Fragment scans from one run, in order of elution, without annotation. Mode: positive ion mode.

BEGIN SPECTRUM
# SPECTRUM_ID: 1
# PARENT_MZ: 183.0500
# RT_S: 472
#MZ, RelativeIntensity
100.9576, 41
115.0494, 27
115.0592, 69
128.0610, 32
128.0690, 21
129.0732, 61
153.0706, 100
155.0856, 31
165.0733, 67
168.0572, 60
END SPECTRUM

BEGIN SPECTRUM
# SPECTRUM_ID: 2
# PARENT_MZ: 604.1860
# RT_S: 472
#MZ, RelativeIntensity
149.0236, 11
207.0667, 57
215.0908, 7
265.1163, 8
297.0525, 8
355.0826, 14
363.1062, 7
413.1258, 100
414.1296, 17
569.1682, 7
END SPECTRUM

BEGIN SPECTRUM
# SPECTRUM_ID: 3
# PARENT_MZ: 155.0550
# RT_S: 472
#MZ, RelativeIntensity
77.0379, 10
115.0548, 100
126.0521, 16
127.0544, 94
128.0575, 50
128.0663, 61
129.0675, 29
152.0638, 77
153.0693, 99
153.0794, 37
END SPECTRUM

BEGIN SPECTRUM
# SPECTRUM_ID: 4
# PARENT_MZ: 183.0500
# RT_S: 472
#MZ, RelativeIntensity
115.0530, 25
127.0531, 37
127.0617, 29
128.0572, 30
129.0719, 50
153.0706, 100
153.0801, 45
154.0695, 31
154.0801, 26
155.0855, 48
END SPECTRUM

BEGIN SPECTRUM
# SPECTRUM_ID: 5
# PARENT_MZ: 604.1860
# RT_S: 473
#MZ, RelativeIntensity
149.0297, 9
207.0671, 100
215.0935, 22
265.1126, 10
355.0830, 17
413.1196, 72
413.1329, 55
414.1309, 25
421.1619, 9
569.1689, 13
END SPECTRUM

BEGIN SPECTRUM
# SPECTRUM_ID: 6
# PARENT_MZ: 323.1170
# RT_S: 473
#MZ, RelativeIntensity
91.0475, 30
93.0654, 34
105.0414, 33
123.0854, 100
124.0842, 26
135.1136, 29
139.0505, 53
209.0995, 31
265.2390, 42
305.1719, 32
END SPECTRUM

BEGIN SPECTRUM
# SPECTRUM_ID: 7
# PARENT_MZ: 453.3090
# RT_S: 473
#MZ, RelativeIntensity
119.0841, 25
133.1037, 24
147.1175, 26
175.1480, 58
189.1649, 41
201.1641, 100
203.1807, 68
213.1657, 26
230.1198, 28
336.0880, 44
END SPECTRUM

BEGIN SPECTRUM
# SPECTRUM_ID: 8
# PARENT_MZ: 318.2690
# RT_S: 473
#MZ, RelativeIntensity
60.0442, 35
79.0546, 31
109.1064, 24
252.2675, 29
264.2684, 75
270.2792, 46
282.2798, 100
282.2906, 33
283.2829, 36
300.2898, 33
END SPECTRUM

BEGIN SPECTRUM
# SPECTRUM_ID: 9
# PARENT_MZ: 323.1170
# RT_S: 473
#MZ, RelativeIntensity
91.0546, 80
121.0999, 86
123.0787, 97
146.0643, 100
161.0958, 97
178.0903, 84
191.1484, 73
222.1300, 84
237.1049, 89
263.1657, 71
END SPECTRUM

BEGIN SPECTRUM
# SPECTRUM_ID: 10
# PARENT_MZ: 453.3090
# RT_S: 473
#MZ, RelativeIntensity
119.0867, 53
135.1174, 27
175.1500, 68
187.1496, 31
189.1660, 49
201.1640, 100
203.1795, 74
230.1208, 43
336.0860, 84
435.3249, 32
END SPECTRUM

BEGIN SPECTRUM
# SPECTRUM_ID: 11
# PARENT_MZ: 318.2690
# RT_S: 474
#MZ, RelativeIntensity
60.0429, 28
60.0475, 23
79.0561, 13
109.1013, 18
252.2672, 17
254.2825, 14
264.2682, 36
270.2713, 12
270.2866, 30
282.2829, 100
END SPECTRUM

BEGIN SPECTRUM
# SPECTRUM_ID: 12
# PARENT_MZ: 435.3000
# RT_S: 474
#MZ, RelativeIntensity
121.1036, 42
147.1142, 32
159.1196, 43
175.1501, 40
189.1613, 43
201.1647, 100
203.1814, 67
241.1944, 38
257.1541, 78
389.3205, 77
END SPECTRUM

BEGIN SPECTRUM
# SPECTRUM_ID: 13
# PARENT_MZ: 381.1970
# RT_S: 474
#MZ, RelativeIntensity
107.0839, 58
116.0760, 46
171.0993, 38
207.0661, 41
212.2035, 35
227.1679, 36
229.1701, 92
294.1542, 42
299.1231, 44
337.2844, 100
END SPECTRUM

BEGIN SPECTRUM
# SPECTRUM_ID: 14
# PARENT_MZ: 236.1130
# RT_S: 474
#MZ, RelativeIntensity
206.0851, 2
206.0954, 4
207.0993, 3
208.1138, 4
220.1112, 4
220.1212, 2
221.1202, 100
222.1078, 1
222.1274, 10
234.1264, 2
END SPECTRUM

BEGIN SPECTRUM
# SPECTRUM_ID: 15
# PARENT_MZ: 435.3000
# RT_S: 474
#MZ, RelativeIntensity
119.0856, 73
145.1001, 65
147.1217, 37
161.1313, 42
175.1500, 46
199.1490, 37
201.1642, 100
203.1803, 78
257.1583, 36
389.3203, 54
END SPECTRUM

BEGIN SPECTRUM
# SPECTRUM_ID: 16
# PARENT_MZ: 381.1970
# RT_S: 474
#MZ, RelativeIntensity
110.1097, 48
139.0778, 61
147.1127, 51
149.0240, 93
187.1520, 72
207.1466, 52
261.2274, 57
277.2660, 49
294.1485, 61
363.2559, 100
END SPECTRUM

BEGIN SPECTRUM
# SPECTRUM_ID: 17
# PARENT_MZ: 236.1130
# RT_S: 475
#MZ, RelativeIntensity
107.0886, 1
191.0852, 1
205.0892, 3
206.1018, 5
207.1038, 2
208.1088, 3
208.1165, 7
220.1144, 17
221.1207, 100
222.1249, 8
END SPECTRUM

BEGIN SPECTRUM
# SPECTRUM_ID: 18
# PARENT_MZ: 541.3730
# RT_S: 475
#MZ, RelativeIntensity
59.0499, 51
101.0933, 13
115.0775, 13
117.0904, 100
117.1019, 20
130.0553, 10
175.1295, 36
279.0711, 19
447.2213, 10
473.2991, 11
END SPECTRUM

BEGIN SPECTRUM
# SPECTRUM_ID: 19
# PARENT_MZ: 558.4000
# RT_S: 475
#MZ, RelativeIntensity
59.0466, 7
59.0512, 12
117.0920, 100
118.0961, 6
118.1017, 4
135.0551, 4
175.1344, 47
233.1789, 19
367.2775, 5
442.2436, 4
END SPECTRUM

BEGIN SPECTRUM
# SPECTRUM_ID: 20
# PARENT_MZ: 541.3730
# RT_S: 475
#MZ, RelativeIntensity
59.0483, 25
99.0518, 11
101.0980, 10
117.0903, 100
118.0959, 10
175.1337, 16
178.1150, 13
233.1766, 10
278.1516, 9
541.3654, 26
END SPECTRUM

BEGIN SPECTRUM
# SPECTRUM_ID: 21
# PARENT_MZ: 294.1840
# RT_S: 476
#MZ, RelativeIntensity
95.0836, 22
147.1223, 27
166.1233, 21
175.1108, 61
184.1181, 18
185.0917, 24
185.1017, 16
203.1086, 100
212.0852, 19
250.1682, 18
END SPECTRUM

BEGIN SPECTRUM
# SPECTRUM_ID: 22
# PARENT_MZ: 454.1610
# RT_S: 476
#MZ, RelativeIntensity
130.0280, 11
149.0254, 88
188.0677, 15
207.0668, 59
230.1165, 55
230.1303, 16
231.1252, 10
288.1603, 14
336.0896, 100
337.0938, 29
END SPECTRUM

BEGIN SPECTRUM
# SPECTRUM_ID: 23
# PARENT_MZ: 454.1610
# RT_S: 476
#MZ, RelativeIntensity
149.0255, 100
151.0977, 9
188.0715, 17
207.0678, 78
230.1196, 66
231.1235, 11
336.0840, 39
336.1005, 21
337.0874, 10
355.1323, 10
END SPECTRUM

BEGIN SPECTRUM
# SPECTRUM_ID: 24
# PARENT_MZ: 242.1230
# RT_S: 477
#MZ, RelativeIntensity
157.0912, 7
171.1110, 6
172.1120, 7
185.1276, 5
200.1077, 100
201.1111, 12
209.1222, 9
212.1079, 31
214.1236, 11
215.1390, 5
END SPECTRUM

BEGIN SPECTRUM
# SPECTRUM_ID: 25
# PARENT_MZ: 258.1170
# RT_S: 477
#MZ, RelativeIntensity
91.0560, 5
103.0549, 15
130.0654, 37
131.0497, 100
132.0507, 5
143.0871, 10
157.1009, 9
158.0604, 66
176.0709, 20
177.0811, 4
END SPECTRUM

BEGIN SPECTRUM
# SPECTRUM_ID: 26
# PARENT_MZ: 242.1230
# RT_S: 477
#MZ, RelativeIntensity
171.1067, 8
185.1202, 14
200.1083, 100
209.1180, 9
209.1275, 8
212.1003, 5
212.1106, 19
214.1250, 11
224.1517, 6
227.0786, 14
END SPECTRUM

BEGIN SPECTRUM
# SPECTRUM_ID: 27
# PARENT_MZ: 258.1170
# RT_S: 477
#MZ, RelativeIntensity
103.0544, 15
105.0732, 4
129.0695, 4
130.0653, 34
131.0500, 100
132.0535, 7
143.0866, 4
157.1012, 7
158.0600, 48
176.0730, 22
END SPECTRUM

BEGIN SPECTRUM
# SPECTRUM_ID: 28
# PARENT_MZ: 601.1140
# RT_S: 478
#MZ, RelativeIntensity
149.0237, 7
171.0060, 6
207.0653, 27
208.0685, 2
229.0473, 100
230.0513, 9
413.1238, 3
435.1056, 7
436.1087, 1
END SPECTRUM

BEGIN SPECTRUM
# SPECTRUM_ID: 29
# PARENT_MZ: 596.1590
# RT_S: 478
#MZ, RelativeIntensity
149.0238, 32
207.0654, 100
208.0703, 8
297.0406, 2
355.0818, 11
356.0837, 1
413.1229, 43
414.1272, 8
561.1397, 21
562.1429, 5
END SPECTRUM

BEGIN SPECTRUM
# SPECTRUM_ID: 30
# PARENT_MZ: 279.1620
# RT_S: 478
#MZ, RelativeIntensity
134.1042, 1
151.1129, 2
173.0514, 2
173.0624, 2
183.0321, 2
183.0428, 1
201.0484, 100
202.0481, 7
202.0614, 3
237.1530, 1
END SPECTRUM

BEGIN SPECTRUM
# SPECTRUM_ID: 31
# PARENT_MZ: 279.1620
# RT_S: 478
#MZ, RelativeIntensity
123.1270, 1
128.0601, 2
129.0733, 2
171.0372, 2
173.0520, 8
201.0477, 100
201.1731, 2
202.0520, 11
222.1255, 2
236.1531, 2
END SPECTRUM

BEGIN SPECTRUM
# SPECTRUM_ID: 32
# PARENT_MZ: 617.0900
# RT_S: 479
#MZ, RelativeIntensity
177.1622, 28
205.0504, 36
223.0616, 30
229.0509, 31
245.0150, 37
245.0282, 52
245.0419, 100
393.0585, 27
599.1275, 40
599.1457, 34
END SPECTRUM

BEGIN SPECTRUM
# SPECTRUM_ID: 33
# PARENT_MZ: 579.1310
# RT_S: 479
#MZ, RelativeIntensity
149.0236, 58
150.0277, 3
207.0657, 100
208.0690, 7
297.0417, 4
355.0815, 13
356.0877, 2
413.1227, 16
414.1280, 3
561.1425, 4
END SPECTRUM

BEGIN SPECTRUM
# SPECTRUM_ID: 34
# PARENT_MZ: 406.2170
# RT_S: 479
#MZ, RelativeIntensity
177.1281, 25
205.1226, 90
206.1270, 11
233.1187, 15
237.1490, 27
265.1434, 100
266.1459, 9
266.1557, 4
269.1774, 15
297.1701, 6
END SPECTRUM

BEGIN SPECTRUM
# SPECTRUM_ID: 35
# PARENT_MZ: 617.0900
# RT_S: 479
#MZ, RelativeIntensity
207.0632, 41
223.0671, 49
229.0508, 74
245.0206, 100
245.0446, 75
245.0569, 27
246.0462, 31
338.1767, 24
469.1268, 36
599.1171, 53
END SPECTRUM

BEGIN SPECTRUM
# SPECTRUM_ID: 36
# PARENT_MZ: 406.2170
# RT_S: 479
#MZ, RelativeIntensity
177.1284, 26
178.1311, 3
205.1227, 89
206.1248, 7
233.1183, 15
237.1487, 29
265.1437, 100
266.1476, 10
269.1736, 9
297.1735, 7
END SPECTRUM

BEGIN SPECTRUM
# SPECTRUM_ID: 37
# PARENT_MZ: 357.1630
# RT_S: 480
#MZ, RelativeIntensity
121.1011, 7
149.0953, 5
159.1166, 6
177.1290, 93
178.1314, 7
187.1142, 6
205.1226, 100
206.1247, 13
237.1498, 6
265.1452, 4
END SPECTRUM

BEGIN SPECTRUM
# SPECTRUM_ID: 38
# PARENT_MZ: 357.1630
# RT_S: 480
#MZ, RelativeIntensity
121.1008, 9
135.0800, 5
149.1345, 10
159.1161, 9
159.1246, 12
177.1278, 95
178.1323, 8
205.1228, 100
206.1280, 11
265.1490, 7
END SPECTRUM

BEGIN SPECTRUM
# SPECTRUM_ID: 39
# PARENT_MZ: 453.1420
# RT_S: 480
#MZ, RelativeIntensity
119.0847, 46
133.1043, 59
145.0992, 37
211.1949, 43
213.1644, 100
310.2899, 48
327.6619, 39
365.1388, 37
412.2192, 52
412.2541, 44
END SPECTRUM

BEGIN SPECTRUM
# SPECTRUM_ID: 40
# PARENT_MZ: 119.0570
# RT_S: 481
#MZ, RelativeIntensity
65.0394, 32
77.0416, 51
78.0442, 15
91.0549, 100
92.0576, 28
102.0447, 12
103.0560, 43
104.0624, 43
115.0564, 51
116.0583, 13
END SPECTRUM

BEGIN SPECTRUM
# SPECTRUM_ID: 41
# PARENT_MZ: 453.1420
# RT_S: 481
#MZ, RelativeIntensity
159.0741, 31
159.0842, 34
168.0046, 21
176.1606, 27
309.2999, 20
310.3005, 23
369.8497, 22
412.1703, 29
412.2592, 100
413.2549, 17
END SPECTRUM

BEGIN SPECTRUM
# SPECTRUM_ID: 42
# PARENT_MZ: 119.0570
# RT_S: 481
#MZ, RelativeIntensity
65.0406, 13
77.0398, 89
78.0457, 29
91.0564, 100
102.0502, 22
103.0552, 42
103.0617, 35
104.0648, 58
115.0492, 25
117.0726, 23
END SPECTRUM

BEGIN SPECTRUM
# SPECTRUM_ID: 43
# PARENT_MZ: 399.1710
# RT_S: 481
#MZ, RelativeIntensity
100.1202, 23
267.1193, 73
283.1178, 90
297.1287, 53
297.1397, 74
327.1414, 100
328.1512, 21
328.1631, 28
343.1268, 49
343.1392, 53
END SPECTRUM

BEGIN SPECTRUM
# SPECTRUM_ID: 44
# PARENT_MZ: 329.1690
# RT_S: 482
#MZ, RelativeIntensity
121.1006, 5
135.0794, 7
149.0970, 6
149.1331, 10
159.1178, 14
177.1273, 100
178.1315, 8
187.1121, 6
205.1228, 87
206.1239, 6
END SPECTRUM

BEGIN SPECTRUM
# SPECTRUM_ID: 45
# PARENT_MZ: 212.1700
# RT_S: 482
#MZ, RelativeIntensity
74.0631, 19
85.1069, 9
88.0754, 52
125.0834, 10
130.1202, 85
130.1294, 100
143.0905, 8
157.0980, 10
183.1249, 18
197.0500, 19
END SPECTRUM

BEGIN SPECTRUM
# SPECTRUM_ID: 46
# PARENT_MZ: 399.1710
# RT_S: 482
#MZ, RelativeIntensity
206.0968, 13
267.1197, 12
267.1295, 14
271.0760, 21
283.1131, 40
283.1294, 13
297.1297, 28
327.1411, 100
328.1479, 28
343.1395, 43
END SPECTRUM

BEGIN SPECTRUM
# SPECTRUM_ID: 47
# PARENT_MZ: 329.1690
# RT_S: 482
#MZ, RelativeIntensity
121.1001, 7
149.0940, 5
149.1315, 6
159.1178, 11
177.1275, 100
178.1313, 7
187.1117, 8
205.1231, 85
206.1277, 7
237.1512, 5
END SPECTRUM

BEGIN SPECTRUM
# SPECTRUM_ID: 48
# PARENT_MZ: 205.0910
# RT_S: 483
#MZ, RelativeIntensity
91.0515, 56
91.0587, 74
105.0695, 82
107.0860, 100
117.0677, 32
129.0671, 33
129.0740, 41
131.0841, 38
135.0839, 33
144.0956, 44
END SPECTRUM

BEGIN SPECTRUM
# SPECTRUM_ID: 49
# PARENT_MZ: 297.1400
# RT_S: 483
#MZ, RelativeIntensity
93.0753, 10
119.0880, 8
121.1041, 16
149.0959, 10
149.1341, 11
159.1161, 17
177.1285, 100
177.1417, 13
187.1137, 8
205.1220, 43
END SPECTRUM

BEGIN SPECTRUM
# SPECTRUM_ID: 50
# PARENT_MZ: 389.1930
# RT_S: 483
#MZ, RelativeIntensity
148.0369, 48
158.1136, 49
177.1290, 97
193.0913, 50
205.1220, 100
237.1481, 48
265.1438, 100
265.1598, 38
331.2072, 54
389.1967, 43
END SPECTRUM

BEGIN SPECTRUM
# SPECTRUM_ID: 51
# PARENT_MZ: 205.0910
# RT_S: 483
#MZ, RelativeIntensity
91.0554, 100
105.0687, 51
107.0827, 35
119.0862, 55
121.1055, 45
129.0691, 55
131.0868, 51
135.0803, 39
159.1161, 46
191.0815, 40
END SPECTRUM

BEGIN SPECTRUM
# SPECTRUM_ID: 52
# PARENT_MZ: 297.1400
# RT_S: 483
#MZ, RelativeIntensity
121.1006, 30
135.0816, 13
149.0974, 18
149.1358, 21
159.1192, 41
177.1268, 100
178.1286, 15
187.1131, 17
200.1513, 15
205.1212, 58
END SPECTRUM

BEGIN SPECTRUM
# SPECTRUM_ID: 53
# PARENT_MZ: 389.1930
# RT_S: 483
#MZ, RelativeIntensity
135.0783, 100
177.1287, 62
205.1266, 41
206.1230, 39
265.1462, 64
295.1530, 58
304.2750, 42
313.1886, 42
331.1870, 63
389.1947, 99
END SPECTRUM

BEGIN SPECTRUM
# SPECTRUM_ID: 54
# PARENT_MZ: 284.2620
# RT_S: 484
#MZ, RelativeIntensity
70.0664, 44
88.0755, 100
88.0881, 18
102.0902, 19
238.0629, 18
244.1264, 17
266.1882, 48
266.2026, 36
267.2025, 19
269.2078, 17
END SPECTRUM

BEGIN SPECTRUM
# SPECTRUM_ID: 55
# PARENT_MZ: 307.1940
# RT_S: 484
#MZ, RelativeIntensity
70.0434, 27
95.0922, 60
119.0887, 33
129.0675, 24
175.1297, 30
222.1171, 39
226.0954, 29
249.1845, 100
249.1992, 29
292.2165, 46
END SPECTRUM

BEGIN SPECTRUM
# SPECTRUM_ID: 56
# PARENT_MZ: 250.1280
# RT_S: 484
#MZ, RelativeIntensity
208.1126, 32
208.1259, 7
209.1194, 6
220.1162, 15
221.1204, 100
222.1247, 16
222.1360, 5
234.1284, 6
235.1339, 37
236.1384, 7
END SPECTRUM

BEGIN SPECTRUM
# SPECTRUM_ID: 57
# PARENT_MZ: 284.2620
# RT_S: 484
#MZ, RelativeIntensity
88.0743, 68
88.0802, 40
133.1070, 24
172.1133, 23
186.1280, 19
240.1741, 21
241.1865, 28
254.1882, 25
266.1942, 100
267.1974, 20
END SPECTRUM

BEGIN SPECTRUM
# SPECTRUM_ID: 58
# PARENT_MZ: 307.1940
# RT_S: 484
#MZ, RelativeIntensity
94.0758, 63
99.1095, 69
109.0694, 92
217.2095, 100
224.1475, 85
249.1901, 67
267.1804, 74
269.2791, 75
293.0846, 69
293.1835, 86
END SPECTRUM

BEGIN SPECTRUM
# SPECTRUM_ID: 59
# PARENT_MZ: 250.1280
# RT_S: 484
#MZ, RelativeIntensity
208.1127, 44
209.1196, 12
220.1155, 29
221.1185, 100
221.1285, 30
222.1251, 22
222.1373, 10
235.1337, 28
235.1438, 28
236.1382, 18
END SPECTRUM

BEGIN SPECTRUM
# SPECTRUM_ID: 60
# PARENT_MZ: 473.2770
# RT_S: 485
#MZ, RelativeIntensity
188.0317, 3
206.0454, 88
207.0490, 3
268.2636, 100
269.2682, 17
313.3214, 3
335.3035, 21
335.3206, 3
336.3058, 8
455.3438, 2
END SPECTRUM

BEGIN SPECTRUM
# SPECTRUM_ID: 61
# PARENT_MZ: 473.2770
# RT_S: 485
#MZ, RelativeIntensity
188.0340, 4
206.0457, 80
207.0436, 4
254.1665, 4
268.2638, 100
269.2737, 8
313.3246, 5
335.3088, 27
336.3057, 7
413.1510, 4
END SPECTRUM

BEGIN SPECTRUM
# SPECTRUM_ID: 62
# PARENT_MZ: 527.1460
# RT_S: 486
#MZ, RelativeIntensity
89.0632, 6
100.1141, 6
166.1224, 8
295.1847, 6
303.1866, 9
363.1420, 8
394.0771, 7
509.1558, 100
509.1767, 23
510.1606, 57
END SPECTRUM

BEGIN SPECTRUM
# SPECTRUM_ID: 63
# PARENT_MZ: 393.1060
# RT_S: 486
#MZ, RelativeIntensity
135.0816, 100
136.0856, 10
141.0697, 9
172.0946, 8
187.0740, 16
210.1035, 34
251.1340, 11
251.1475, 11
277.1568, 10
335.3059, 19
END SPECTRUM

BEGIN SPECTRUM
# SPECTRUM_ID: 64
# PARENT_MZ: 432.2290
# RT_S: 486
#MZ, RelativeIntensity
135.0793, 11
136.0856, 3
205.1220, 1
256.1339, 2
265.1423, 3
320.1277, 1
320.1377, 2
350.1752, 100
351.1768, 15
351.1959, 3
END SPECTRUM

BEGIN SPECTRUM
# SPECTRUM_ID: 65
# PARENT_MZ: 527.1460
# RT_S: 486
#MZ, RelativeIntensity
135.0779, 6
142.0484, 5
166.1231, 9
266.2063, 6
266.2163, 6
361.2287, 4
487.2920, 6
509.1580, 100
509.3242, 5
510.1615, 24
END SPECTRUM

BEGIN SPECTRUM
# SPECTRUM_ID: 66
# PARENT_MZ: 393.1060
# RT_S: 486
#MZ, RelativeIntensity
117.0694, 15
135.0819, 100
135.0923, 21
159.0824, 14
172.0555, 11
183.0866, 17
187.0770, 21
210.1053, 18
237.0899, 19
277.1617, 17
END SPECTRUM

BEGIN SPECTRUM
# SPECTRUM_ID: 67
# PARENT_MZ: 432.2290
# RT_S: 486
#MZ, RelativeIntensity
135.0822, 15
135.0917, 4
216.1026, 3
220.2057, 3
256.1372, 6
269.1739, 2
320.1300, 3
350.1754, 100
351.1790, 20
371.1754, 2
END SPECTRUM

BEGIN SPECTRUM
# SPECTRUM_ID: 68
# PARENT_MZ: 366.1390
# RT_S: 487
#MZ, RelativeIntensity
95.0895, 4
139.1129, 3
193.1237, 2
241.0841, 100
242.0855, 5
267.1010, 2
END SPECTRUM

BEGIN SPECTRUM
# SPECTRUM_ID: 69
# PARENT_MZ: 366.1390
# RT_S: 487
#MZ, RelativeIntensity
207.1438, 3
241.0841, 100
242.0896, 7
326.1750, 4
END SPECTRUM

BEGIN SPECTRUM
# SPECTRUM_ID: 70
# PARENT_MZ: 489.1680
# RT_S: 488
#MZ, RelativeIntensity
135.0794, 13
135.0861, 6
295.1339, 6
349.1379, 3
349.1519, 4
389.1744, 3
395.1536, 3
443.1858, 100
444.1869, 23
444.2059, 6
END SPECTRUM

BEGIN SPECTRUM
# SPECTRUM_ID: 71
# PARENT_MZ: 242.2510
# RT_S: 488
#MZ, RelativeIntensity
95.0845, 22
185.0897, 18
185.1197, 23
186.0939, 19
200.1088, 39
200.1156, 18
201.1241, 15
212.1069, 26
214.1240, 100
226.1217, 19
END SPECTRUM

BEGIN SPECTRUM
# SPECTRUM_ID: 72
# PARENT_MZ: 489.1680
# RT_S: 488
#MZ, RelativeIntensity
100.1161, 2
135.0802, 12
135.0874, 8
295.1349, 5
345.1827, 4
349.1422, 8
389.1936, 2
395.1488, 2
443.1860, 100
444.1914, 25
END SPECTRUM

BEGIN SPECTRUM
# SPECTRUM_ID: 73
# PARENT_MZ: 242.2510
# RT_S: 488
#MZ, RelativeIntensity
95.0869, 27
123.1195, 14
144.0820, 16
181.0911, 18
184.1169, 19
200.1087, 85
212.1057, 22
214.1207, 89
214.1317, 100
226.1245, 36
END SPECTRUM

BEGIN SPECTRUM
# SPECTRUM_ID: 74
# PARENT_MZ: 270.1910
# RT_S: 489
#MZ, RelativeIntensity
184.1118, 16
185.1197, 100
198.1305, 34
199.1230, 9
199.1328, 29
199.1437, 17
212.1449, 12
213.1531, 10
227.1659, 33
241.1861, 17
END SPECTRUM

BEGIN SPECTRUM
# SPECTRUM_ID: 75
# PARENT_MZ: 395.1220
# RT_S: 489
#MZ, RelativeIntensity
107.0692, 32
135.0816, 100
143.0919, 39
169.1302, 40
251.1455, 76
252.1652, 38
295.1441, 32
354.2091, 36
355.1886, 62
367.1985, 39
END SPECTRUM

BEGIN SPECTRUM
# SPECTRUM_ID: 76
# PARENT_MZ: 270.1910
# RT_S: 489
#MZ, RelativeIntensity
184.1177, 10
185.1206, 100
186.1218, 20
198.1288, 32
199.1343, 28
213.1487, 22
227.1656, 47
228.1739, 14
241.1811, 10
252.1772, 12
END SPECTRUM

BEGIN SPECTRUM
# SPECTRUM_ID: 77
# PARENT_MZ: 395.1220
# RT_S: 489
#MZ, RelativeIntensity
133.0657, 67
133.1078, 56
165.0839, 52
179.0753, 57
251.1384, 59
251.1513, 100
287.1386, 57
354.2255, 57
355.2035, 62
377.0770, 61
END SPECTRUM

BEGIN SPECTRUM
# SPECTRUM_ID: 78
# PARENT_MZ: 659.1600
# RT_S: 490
#MZ, RelativeIntensity
101.0618, 31
185.1348, 27
207.0679, 19
207.0782, 18
229.0397, 33
229.0527, 55
230.0630, 20
265.1061, 100
265.1721, 17
359.1784, 15
END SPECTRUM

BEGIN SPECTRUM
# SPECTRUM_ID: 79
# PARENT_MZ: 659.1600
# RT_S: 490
#MZ, RelativeIntensity
101.0587, 18
101.0637, 22
135.0892, 16
171.0627, 13
207.0623, 16
229.0493, 100
265.1076, 29
355.0814, 17
413.1245, 22
511.1595, 13
END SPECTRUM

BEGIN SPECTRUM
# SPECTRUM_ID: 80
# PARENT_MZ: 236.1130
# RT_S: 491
#MZ, RelativeIntensity
107.0917, 6
119.0857, 4
126.0985, 5
207.1093, 9
208.1137, 12
208.1239, 4
209.1145, 8
220.1101, 12
221.1201, 100
222.1213, 11
END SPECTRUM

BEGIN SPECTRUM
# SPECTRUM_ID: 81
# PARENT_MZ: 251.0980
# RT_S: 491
#MZ, RelativeIntensity
77.0452, 48
135.0887, 43
151.0921, 26
163.1132, 72
191.0919, 43
209.0982, 43
209.1065, 28
209.1231, 33
222.1254, 100
236.1530, 38
END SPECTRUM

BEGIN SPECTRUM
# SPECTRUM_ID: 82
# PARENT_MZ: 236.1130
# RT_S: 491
#MZ, RelativeIntensity
137.1229, 7
206.0986, 7
207.1041, 7
208.1121, 21
209.1205, 8
220.1093, 12
221.1194, 100
221.1291, 42
222.1189, 6
222.1278, 7
END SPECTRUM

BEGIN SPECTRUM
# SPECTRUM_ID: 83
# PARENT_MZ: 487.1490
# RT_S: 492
#MZ, RelativeIntensity
100.1133, 44
151.1170, 29
189.1682, 45
205.1643, 31
217.1727, 29
252.1777, 62
321.1515, 37
345.1557, 38
405.3174, 100
441.3432, 36
END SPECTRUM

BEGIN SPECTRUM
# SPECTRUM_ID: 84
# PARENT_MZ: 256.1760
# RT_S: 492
#MZ, RelativeIntensity
159.1296, 15
165.0756, 13
171.1023, 100
172.1066, 27
184.1116, 41
185.1183, 22
186.1278, 14
198.1265, 25
199.1431, 21
227.1676, 39
END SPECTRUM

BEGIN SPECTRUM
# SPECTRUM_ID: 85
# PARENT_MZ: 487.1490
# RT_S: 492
#MZ, RelativeIntensity
189.1677, 83
217.1571, 41
233.1545, 61
235.1708, 90
405.3154, 47
423.3273, 65
441.3231, 60
441.3412, 100
451.3171, 98
469.3327, 46
END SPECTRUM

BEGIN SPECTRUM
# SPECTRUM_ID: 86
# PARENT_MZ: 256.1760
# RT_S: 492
#MZ, RelativeIntensity
95.0840, 8
129.0717, 15
131.0813, 8
171.1042, 100
172.1119, 25
184.1111, 28
184.1247, 10
185.1204, 9
213.1508, 14
227.1657, 16
END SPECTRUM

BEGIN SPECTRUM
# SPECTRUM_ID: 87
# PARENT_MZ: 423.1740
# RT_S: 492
#MZ, RelativeIntensity
95.0843, 13
100.1128, 14
123.0914, 17
127.0123, 13
188.1078, 22
216.1028, 100
217.0877, 13
258.2683, 13
341.1226, 21
383.2068, 21
END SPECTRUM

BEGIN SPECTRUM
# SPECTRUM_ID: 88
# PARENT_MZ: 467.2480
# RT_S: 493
#MZ, RelativeIntensity
254.1367, 11
354.1888, 100
355.1924, 14
END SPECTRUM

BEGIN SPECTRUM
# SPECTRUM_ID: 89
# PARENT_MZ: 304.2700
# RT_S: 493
#MZ, RelativeIntensity
58.0648, 3
91.0546, 100
92.0553, 3
92.0627, 2
212.2372, 72
213.2402, 8
END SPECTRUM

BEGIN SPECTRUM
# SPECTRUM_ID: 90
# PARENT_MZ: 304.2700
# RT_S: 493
#MZ, RelativeIntensity
58.0646, 3
91.0545, 100
92.0583, 4
212.2374, 71
213.2422, 7
END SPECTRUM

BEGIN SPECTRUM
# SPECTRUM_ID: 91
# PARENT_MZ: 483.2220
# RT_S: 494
#MZ, RelativeIntensity
98.1057, 79
151.1584, 57
270.1144, 100
352.2294, 90
358.1972, 62
369.1200, 84
370.1709, 70
398.2660, 99
443.2064, 56
443.2518, 78
END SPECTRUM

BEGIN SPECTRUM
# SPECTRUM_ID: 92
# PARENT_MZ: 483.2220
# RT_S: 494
#MZ, RelativeIntensity
175.1174, 57
246.1866, 59
283.1820, 62
371.2415, 56
394.2231, 56
409.2208, 81
410.7195, 82
443.2103, 96
443.2279, 100
443.2706, 72
END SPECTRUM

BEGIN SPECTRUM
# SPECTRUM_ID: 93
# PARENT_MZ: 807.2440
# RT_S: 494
#MZ, RelativeIntensity
270.1166, 2
371.2427, 2
379.2249, 3
472.5557, 2
509.1199, 2
579.6765, 2
670.8293, 2
739.4061, 2
767.3933, 2
807.2502, 100
END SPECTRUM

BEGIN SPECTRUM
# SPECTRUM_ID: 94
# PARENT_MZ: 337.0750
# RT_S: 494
#MZ, RelativeIntensity
126.0149, 71
132.0971, 100
133.1001, 76
147.1200, 98
157.0199, 86
165.0864, 84
166.1371, 76
188.0517, 88
220.0444, 98
319.2831, 83
END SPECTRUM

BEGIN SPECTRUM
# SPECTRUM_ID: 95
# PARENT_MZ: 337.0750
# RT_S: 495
#MZ, RelativeIntensity
62.0647, 82
100.1150, 50
105.0741, 62
153.1497, 61
191.1098, 100
191.1364, 88
209.1559, 64
219.1740, 50
231.1203, 67
250.2541, 51
END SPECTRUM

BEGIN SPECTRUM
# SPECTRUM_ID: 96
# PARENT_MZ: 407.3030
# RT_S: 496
#MZ, RelativeIntensity
107.0894, 38
121.1021, 43
159.1176, 75
161.1289, 37
173.1374, 66
175.1467, 42
177.1660, 66
187.1490, 100
201.1584, 58
201.1671, 41
END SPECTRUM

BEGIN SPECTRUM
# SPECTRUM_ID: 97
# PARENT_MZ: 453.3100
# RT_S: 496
#MZ, RelativeIntensity
119.0856, 45
147.1192, 36
173.1312, 34
177.1641, 31
187.1475, 23
189.1607, 23
201.1649, 100
205.1607, 86
407.3300, 62
453.3094, 58
END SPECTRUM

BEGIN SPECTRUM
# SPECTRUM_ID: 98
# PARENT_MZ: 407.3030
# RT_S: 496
#MZ, RelativeIntensity
119.0876, 89
121.1001, 47
145.1021, 100
173.1338, 69
189.1749, 49
201.1649, 42
205.1534, 38
205.1618, 48
265.2131, 37
307.1645, 42
END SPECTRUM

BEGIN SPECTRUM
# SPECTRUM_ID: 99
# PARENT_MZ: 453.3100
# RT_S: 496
#MZ, RelativeIntensity
173.1354, 54
177.1649, 80
187.1535, 34
189.1362, 34
199.1462, 34
201.1591, 100
201.1728, 34
203.1806, 56
407.3234, 61
453.3144, 57
END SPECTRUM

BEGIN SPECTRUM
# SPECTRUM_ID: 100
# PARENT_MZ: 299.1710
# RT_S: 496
#MZ, RelativeIntensity
117.0704, 18
155.0850, 87
159.1169, 35
169.1018, 16
173.1352, 20
183.1182, 17
197.1343, 33
211.1482, 60
253.1962, 100
254.1980, 14
END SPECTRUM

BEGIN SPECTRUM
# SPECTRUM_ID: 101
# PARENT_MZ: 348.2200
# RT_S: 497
#MZ, RelativeIntensity
119.0879, 74
219.1139, 44
229.1271, 87
249.1080, 45
257.1901, 73
307.1586, 51
331.1762, 46
331.2003, 51
331.2479, 60
348.2231, 100
END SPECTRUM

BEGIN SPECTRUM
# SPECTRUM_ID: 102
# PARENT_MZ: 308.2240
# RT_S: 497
#MZ, RelativeIntensity
95.0887, 10
107.0951, 11
110.0977, 11
121.1034, 11
162.1467, 10
180.1750, 100
181.1782, 11
208.1727, 10
222.2286, 12
223.2437, 13
END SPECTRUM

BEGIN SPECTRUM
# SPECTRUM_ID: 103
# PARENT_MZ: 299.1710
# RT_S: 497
#MZ, RelativeIntensity
117.0707, 18
131.0874, 22
133.0997, 19
155.0849, 99
159.1162, 30
169.1021, 28
197.1339, 48
211.1484, 52
253.1950, 100
253.2079, 22
END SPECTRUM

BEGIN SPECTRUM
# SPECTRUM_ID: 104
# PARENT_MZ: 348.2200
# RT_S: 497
#MZ, RelativeIntensity
121.1080, 55
171.1216, 58
219.1875, 75
257.1470, 69
257.1943, 66
277.1391, 100
293.0305, 57
302.2233, 57
307.1941, 89
330.2385, 62
END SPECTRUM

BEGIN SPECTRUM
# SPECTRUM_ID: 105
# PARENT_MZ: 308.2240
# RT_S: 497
#MZ, RelativeIntensity
91.0537, 10
93.0656, 11
93.0738, 21
97.0668, 12
100.1147, 17
109.1037, 16
124.1099, 10
138.1308, 38
151.1587, 10
180.1740, 100
END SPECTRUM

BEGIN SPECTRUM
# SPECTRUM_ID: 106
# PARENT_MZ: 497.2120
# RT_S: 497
#MZ, RelativeIntensity
110.0345, 28
123.0424, 13
123.0491, 5
209.0757, 3
210.0866, 100
211.0916, 11
309.1326, 15
311.1488, 10
312.1486, 2
397.1800, 3
END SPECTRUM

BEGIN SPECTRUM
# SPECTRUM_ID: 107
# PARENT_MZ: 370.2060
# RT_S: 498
#MZ, RelativeIntensity
120.0457, 5
138.1309, 3
160.0764, 29
172.0719, 3
242.1523, 12
242.1621, 11
243.1585, 6
288.1609, 100
289.1656, 12
329.2094, 4
END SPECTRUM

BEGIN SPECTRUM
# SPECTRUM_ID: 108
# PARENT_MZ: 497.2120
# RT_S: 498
#MZ, RelativeIntensity
110.0339, 18
110.0406, 6
123.0433, 9
210.0865, 100
211.0822, 4
211.0960, 7
309.1333, 8
310.1318, 3
311.1499, 11
398.1947, 2
END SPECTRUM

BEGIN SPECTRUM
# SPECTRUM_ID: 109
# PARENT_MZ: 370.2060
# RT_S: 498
#MZ, RelativeIntensity
149.1006, 5
160.0747, 32
161.0836, 8
172.0767, 7
242.1541, 36
243.1597, 6
288.1560, 100
288.1693, 52
289.1470, 7
289.1638, 19
END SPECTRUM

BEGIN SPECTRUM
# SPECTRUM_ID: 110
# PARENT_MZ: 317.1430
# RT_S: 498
#MZ, RelativeIntensity
97.1063, 73
145.0987, 66
149.0939, 70
150.9932, 100
159.0880, 92
171.1170, 79
173.1371, 69
179.0399, 63
199.1461, 62
246.1165, 61
END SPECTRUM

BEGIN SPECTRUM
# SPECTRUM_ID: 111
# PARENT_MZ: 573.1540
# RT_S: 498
#MZ, RelativeIntensity
100.1135, 19
135.0761, 12
149.0276, 11
171.0106, 15
207.0683, 40
229.0475, 100
362.2178, 10
395.0754, 29
395.2863, 11
569.3257, 15
END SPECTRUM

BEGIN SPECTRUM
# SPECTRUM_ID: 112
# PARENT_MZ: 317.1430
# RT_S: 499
#MZ, RelativeIntensity
105.0713, 53
151.1201, 56
192.1761, 56
195.1135, 76
199.1575, 60
215.1224, 100
260.1221, 55
268.0944, 51
277.1707, 55
303.1552, 67
END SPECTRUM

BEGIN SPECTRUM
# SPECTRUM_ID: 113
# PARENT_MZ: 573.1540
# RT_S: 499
#MZ, RelativeIntensity
100.1128, 15
123.0874, 10
207.0638, 20
229.0501, 100
230.0477, 15
230.0549, 36
395.0646, 13
395.0828, 12
444.2815, 10
481.7588, 15
END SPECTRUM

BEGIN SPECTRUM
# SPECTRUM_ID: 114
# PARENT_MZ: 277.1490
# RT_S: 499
#MZ, RelativeIntensity
105.0727, 73
107.0872, 83
109.1012, 59
119.0861, 98
121.0981, 74
143.0910, 49
175.1179, 48
184.1268, 54
201.0488, 100
209.1134, 80
END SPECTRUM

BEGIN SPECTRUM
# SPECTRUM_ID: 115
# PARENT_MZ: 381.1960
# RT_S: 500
#MZ, RelativeIntensity
109.1025, 2
149.0228, 2
171.0633, 100
172.0631, 5
173.0784, 18
193.1094, 2
292.2635, 2
329.2422, 3
341.1828, 2
363.1914, 2
END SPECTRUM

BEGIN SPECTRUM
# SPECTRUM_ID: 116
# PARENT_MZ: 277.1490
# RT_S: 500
#MZ, RelativeIntensity
93.0683, 48
119.0891, 55
133.1036, 100
135.1178, 59
147.1212, 55
163.1149, 47
201.0416, 62
209.1158, 58
222.1360, 57
248.1382, 70
END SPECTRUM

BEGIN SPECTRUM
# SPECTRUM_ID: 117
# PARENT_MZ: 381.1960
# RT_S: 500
#MZ, RelativeIntensity
121.1025, 2
133.9904, 2
171.0635, 100
172.0600, 2
172.0672, 5
173.0802, 14
191.1382, 2
254.8802, 2
336.3031, 2
341.2385, 2
END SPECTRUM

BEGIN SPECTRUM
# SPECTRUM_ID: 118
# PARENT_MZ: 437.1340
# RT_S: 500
#MZ, RelativeIntensity
121.0289, 16
121.0685, 3
135.0804, 3
135.0880, 3
197.0573, 3
237.0867, 8
237.0948, 23
279.2149, 3
281.0815, 100
282.0842, 11
END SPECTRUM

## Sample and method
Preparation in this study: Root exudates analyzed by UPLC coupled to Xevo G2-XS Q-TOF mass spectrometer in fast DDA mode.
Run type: pooled QC
Study: CoverCrop RootExudates LCMS/MS DDA
MassIVE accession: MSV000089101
